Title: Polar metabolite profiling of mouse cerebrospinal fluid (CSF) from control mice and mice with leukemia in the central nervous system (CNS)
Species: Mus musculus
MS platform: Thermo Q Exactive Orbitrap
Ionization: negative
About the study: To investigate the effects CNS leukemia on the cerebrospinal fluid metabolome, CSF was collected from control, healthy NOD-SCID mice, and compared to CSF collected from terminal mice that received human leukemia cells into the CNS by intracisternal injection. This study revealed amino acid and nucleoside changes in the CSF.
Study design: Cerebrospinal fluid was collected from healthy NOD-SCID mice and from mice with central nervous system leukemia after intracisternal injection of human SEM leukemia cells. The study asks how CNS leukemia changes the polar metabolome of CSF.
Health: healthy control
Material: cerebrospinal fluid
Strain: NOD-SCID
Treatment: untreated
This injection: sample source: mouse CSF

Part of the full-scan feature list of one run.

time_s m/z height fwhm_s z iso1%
721 210.973 1.4e6 16 - -
721 288.950 7.3e5 8 - -
721 269.015 7.1e5 21 - -
721 617.155 5.7e5 12 - -
721 194.046 4.9e5 22 - -
722 403.033 4.5e5 16 - -
722 204.999 1.7e6 14 - -
722 142.999 9.1e5 135 - -
722 185.009 5.8e5 16 - -
722 433.043 4.5e5 16 - -
722 164.036 4.4e5 34 - -
724 111.009 4.7e6 16 - -
724 219.015 1.4e6 13 - -
724 246.062 7.9e5 12 - -
724 72.993 6.6e5 21 - -
724 494.079 5.1e5 21 - -
724 231.051 5.0e5 16 - -
724 333.028 4.8e5 17 - -
725 197.977 1.2e6 21 - -
725 170.010 1.2e6 51 - -
725 243.051 8.7e5 22 - -
725 362.042 8.4e5 25 - -
725 203.020 8.2e5 31 - -
725 380.053 7.7e5 12 - -
725 320.063 6.9e5 20 - -
725 272.919 5.8e5 6 - -
725 104.035 5.8e5 231 - -
725 270.992 4.4e5 16 - -
727 276.036 5.3e6 14 1 11
727 98.967 1.8e6 212 - -
727 154.003 7.1e5 10 - -
727 492.933 5.9e5 9 1 9
727 139.974 5.9e5 11 - -
727 236.938 5.8e5 7 - -
729 304.983 3.3e6 12 - -
729 196.924 1.5e6 8 - -
729 216.910 1.4e6 13 - -
729 71.014 1.3e6 129 - -
729 233.050 1.2e6 14 1 19
729 140.967 1.0e6 13 - -
729 148.062 9.5e5 308 - -
729 88.992 7.8e5 18 - -
729 293.052 6.7e5 17 - -
729 83.014 6.4e5 76 - -
729 118.942 5.2e5 13 - -
729 400.950 5.2e5 15 - -
729 219.176 4.6e5 311 - -
730 98.956 1.8e6 11 - -
730 306.998 9.5e5 12 - -
730 174.041 7.9e5 18 - -
731 288.987 9.4e5 10 - -
731 388.033 8.6e5 10 - -
731 408.048 6.4e5 12 - -
732 407.028 3.0e6 12 1 19
732 391.033 1.4e6 9 1 11
732 191.029 9.7e5 13 - -
732 285.988 8.8e5 13 - -
732 217.035 8.6e5 48 - -
732 191.027 7.0e5 13 - -
732 154.003 6.5e5 14 - -
732 390.037 4.4e5 10 - -
733 406.032 7.6e5 10 - -
734 221.030 3.4e6 12 1 11
734 363.038 3.1e6 28 - -
734 409.044 2.4e6 13 - -
734 212.989 1.6e6 14 - -
734 186.005 1.6e6 14 - -
734 318.047 1.6e6 21 - -
734 142.015 1.2e6 24 - -
734 379.033 9.2e5 21 1 6
734 438.034 7.3e5 9 - -
734 135.024 5.9e5 16 - -
734 231.000 5.4e5 12 - -
734 293.997 5.3e5 14 - -
734 332.063 4.8e5 9 - -
734 316.032 4.6e5 20 - -
735 440.050 7.6e5 7 1 6
735 294.994 2.0e6 16 1 2
735 380.084 9.4e5 12 1 5
735 191.013 8.3e5 14 - -
735 153.991 8.1e5 16 - -
735 136.040 6.8e5 311 - -
735 163.061 5.7e5 79 - -
737 422.039 1.4e6 10 1 12
737 197.996 1.3e6 35 - -
737 271.010 1.2e6 14 1 12
737 122.025 6.7e5 311 - -
737 367.052 6.1e5 20 - -
737 163.051 4.8e5 79 - -
738 231.015 3.2e6 14 1 9
738 335.027 7.0e5 18 - -
738 404.028 5.4e5 31 - -
738 277.020 5.1e5 40 - -
738 327.036 4.3e5 37 - -
740 372.971 5.0e5 13 - -
742 449.058 1.7e6 12 1 20
742 205.036 1.3e6 13 - -
742 164.028 5.5e5 18 - -
742 119.035 4.7e5 58 - -
743 366.068 7.5e5 14 - -
